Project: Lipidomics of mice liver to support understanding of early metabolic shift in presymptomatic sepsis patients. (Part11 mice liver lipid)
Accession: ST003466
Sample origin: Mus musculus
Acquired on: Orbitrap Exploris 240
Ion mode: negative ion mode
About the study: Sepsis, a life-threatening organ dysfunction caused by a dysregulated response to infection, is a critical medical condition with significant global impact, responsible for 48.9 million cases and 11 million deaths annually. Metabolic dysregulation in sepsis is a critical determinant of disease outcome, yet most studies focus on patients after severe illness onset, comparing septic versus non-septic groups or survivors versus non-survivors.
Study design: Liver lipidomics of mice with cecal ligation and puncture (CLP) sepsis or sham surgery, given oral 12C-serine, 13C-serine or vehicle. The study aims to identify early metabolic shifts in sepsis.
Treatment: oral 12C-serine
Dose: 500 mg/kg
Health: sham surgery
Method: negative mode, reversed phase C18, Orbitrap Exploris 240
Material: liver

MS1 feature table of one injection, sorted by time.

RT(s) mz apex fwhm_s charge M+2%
564 1132.479 2.6e5 17 - -
564 1009.548 1.9e5 17 1 -
564 208.977 1.4e5 60 - -
564 1138.498 1.3e5 20 1 -
564 805.479 1.3e5 12 - -
564 991.509 1.2e5 9 - -
564 1063.488 1.2e5 14 - -
564 950.508 9.9e4 13 - -
564 1020.499 9.6e4 14 - -
564 201.147 6.7e4 11 - -
564 1125.460 6.4e4 20 - -
564 281.950 5.5e4 8 - -
564 1078.462 5.1e4 8 - -
565 956.523 2.1e5 14 - -
565 1008.474 1.3e5 16 1 -
565 951.520 1.2e5 14 - -
565 1034.538 1.1e5 14 1 -
565 987.546 9.3e4 17 - -
565 953.510 8.5e4 13 - -
565 825.473 8.2e4 9 1 -
565 1087.489 7.9e4 18 1 -
565 1066.497 7.6e4 17 - -
565 817.553 7.4e4 12 - -
565 1148.452 6.6e4 18 - -
565 1122.451 6.5e4 19 - -
565 1081.476 5.5e4 7 - -
565 798.552 5.4e4 14 - -
566 235.926 2.5e5 9 - -
566 992.494 2.0e5 16 1 53
566 842.591 1.8e5 10 - -
566 995.501 1.5e5 10 - -
566 1018.494 1.4e5 14 - -
566 967.554 1.2e5 12 - -
566 241.946 9.7e4 5 - -
566 222.985 8.3e4 28 - -
566 958.505 7.5e4 9 1 -
566 949.508 6.5e4 13 - -
566 227.894 6.4e4 10 - -
566 1128.471 5.8e4 16 - -
566 930.521 2.1e5 16 - -
566 940.490 1.7e5 15 1 -
566 222.028 1.1e5 25 - -
566 744.552 1.0e5 11 1 -
566 1062.480 8.0e4 10 - -
566 1054.463 6.9e4 18 - -
566 507.293 6.8e4 54 - -
566 948.509 5.4e4 14 - -
567 804.476 2.5e5 12 - -
567 804.496 2.1e5 8 1 -
567 957.532 1.4e5 14 - -
567 954.505 9.7e4 12 1 -
567 932.520 9.3e4 15 - -
567 535.288 6.8e4 80 - -
567 1080.465 6.2e4 12 - -
567 823.571 5.8e4 12 - -
567 1184.492 4.8e4 16 - -
568 797.549 2.0e5 14 - -
568 966.550 1.9e5 13 - -
568 946.504 9.4e4 16 - -
568 1021.500 6.7e4 11 1 -
568 1049.516 5.6e4 13 1 -
568 219.026 5.5e4 6 - -
568 818.563 5.2e4 14 - -
568 1191.442 5.1e4 16 - -
568 206.960 5.1e4 11 - -
568 1138.428 4.7e4 17 - -
568 1076.461 8.3e4 17 - -
568 1164.496 5.2e4 14 - -
568 988.545 5.1e4 16 - -
568 879.521 5.0e4 16 - -
568 284.950 4.8e4 28 - -
568 1079.463 4.8e4 4 - -
569 843.592 1.0e5 12 1 -
569 1116.501 6.1e4 9 1 -
570 947.508 8.0e4 16 - -
570 203.978 7.5e4 38 - -
570 1134.484 5.9e4 15 - -
570 1014.489 5.1e4 17 1 -
570 204.974 2.4e5 85 - -
570 750.544 1.1e5 11 - -
570 300.013 9.4e4 35 - -
570 1154.468 7.4e4 18 - -
570 1201.469 7.2e4 16 1 -
570 1150.458 5.1e4 16 - -
570 1216.439 4.8e4 18 - -
570 1010.477 4.7e4 18 - -
571 827.628 5.6e4 12 - -
572 217.865 1.2e5 8 - -
572 297.004 6.8e4 6 - -
572 209.834 5.8e4 9 - -
572 305.917 4.9e4 10 - -
572 565.281 9.8e4 93 - -
572 246.965 5.0e4 14 - -
573 913.582 1.5e5 8 1 -
573 570.846 6.3e4 7 - -
573 321.904 5.5e4 6 - -
573 494.106 5.4e4 8 - -
574 508.876 7.8e4 7 - -
574 751.547 5.9e4 10 - -
574 257.819 5.9e4 10 - -
574 255.822 5.8e4 8 - -
574 212.911 5.1e4 11 - -
574 744.555 4.7e4 4 - -
574 754.540 5.1e4 10 - -
574 391.031 4.9e4 10 - -
575 661.369 1.6e5 7 1 61
576 608.507 7.8e4 11 - -
576 1120.524 2.1e5 17 - -
576 1042.510 1.4e5 18 - -
576 788.545 1.0e5 12 - -
576 624.479 7.5e4 9 - -
576 1137.505 5.8e4 25 - -
576 514.163 5.4e4 5 - -
577 1204.484 5.6e4 6 - -
577 1104.475 5.4e4 5 - -
578 1044.509 7.6e4 18 - -
578 964.508 5.4e4 11 - -
578 1099.531 4.8e4 6 - -
578 1126.543 4.8e4 5 - -
578 989.573 1.1e5 12 - -
578 621.521 1.0e5 9 - -
578 696.486 8.3e4 5 - -
578 1250.482 8.3e4 18 - -
578 1060.567 7.9e4 18 - -
578 1183.497 7.5e4 19 - -
578 417.207 6.6e4 20 - -
578 925.525 6.1e4 12 - -
578 1186.510 5.1e4 4 - -
578 1166.518 4.7e4 3 - -
579 203.087 2.4e5 15 - -
579 595.487 1.8e5 10 1 -
579 1036.559 1.3e5 15 - -
579 1115.510 1.3e5 14 - -
579 980.536 1.3e5 17 - -
579 536.505 1.2e5 9 - -
579 975.527 1.2e5 14 - -
579 1188.512 7.9e4 21 - -
579 997.522 7.4e4 19 - -
579 929.532 7.0e4 7 - -
579 572.511 4.9e4 7 - -
579 203.074 1.0e5 13 - -
579 999.525 5.4e4 12 - -
579 768.545 5.1e4 10 - -
580 1006.539 1.6e5 16 - -
580 988.572 1.6e5 11 - -
580 1059.563 1.5e5 16 - -
580 201.071 1.2e5 10 - -
580 970.574 1.1e5 13 - -
580 855.509 1.0e5 11 - -
580 1017.571 8.9e4 11 - -
580 889.510 8.7e4 10 - -
580 867.568 7.9e4 10 - -
580 938.471 7.3e4 12 - -
580 344.135 6.7e4 16 - -
580 1057.476 6.4e4 16 - -
580 942.487 5.7e4 18 - -
580 1056.546 5.5e4 14 - -
580 848.569 5.1e4 10 - -
581 939.560 2.3e5 14 - -
581 927.517 1.7e5 14 1 -
581 874.501 1.3e5 12 - -
581 1045.517 1.2e5 14 1 -
581 1050.455 9.6e4 16 - -
581 1037.562 7.0e4 16 1 -
581 1175.476 6.1e4 15 - -
581 1146.527 5.8e4 6 - -
581 213.645 5.8e4 10 - -
581 227.493 5.2e4 10 - -
581 1114.507 2.0e5 15 - -
581 213.651 6.7e4 11 - -
581 850.497 6.2e4 15 - -
581 972.508 6.1e4 22 - -
581 1152.542 5.1e4 8 - -
581 213.902 4.8e4 10 - -
582 1058.554 1.6e5 16 - -
582 904.521 1.3e5 13 1 -
582 1000.524 9.8e4 12 1 -
582 1084.554 9.5e4 13 1 -
582 1041.523 8.8e4 14 - -
582 281.950 8.3e4 12 - -
582 1098.528 7.5e4 12 - -
582 449.312 7.3e4 15 - -
582 1136.497 7.2e4 20 - -
582 291.200 7.1e4 12 - -
582 1059.494 7.0e4 32 - -
582 876.512 4.7e4 8 - -
583 990.501 1.7e5 14 - -
583 713.512 1.0e5 18 - -
583 936.469 7.0e4 14 1 -
583 992.507 6.7e4 13 - -
583 1051.461 6.7e4 16 - -
583 491.359 2.4e5 16 1 -
583 974.523 2.3e5 14 - -
583 847.564 2.0e5 13 - -
583 1016.567 1.9e5 14 - -
583 888.504 1.7e5 10 - -
583 1121.527 1.6e5 18 1 -
583 848.498 1.5e5 13 1 -
583 952.513 1.4e5 11 - -
583 992.572 1.3e5 15 1 -
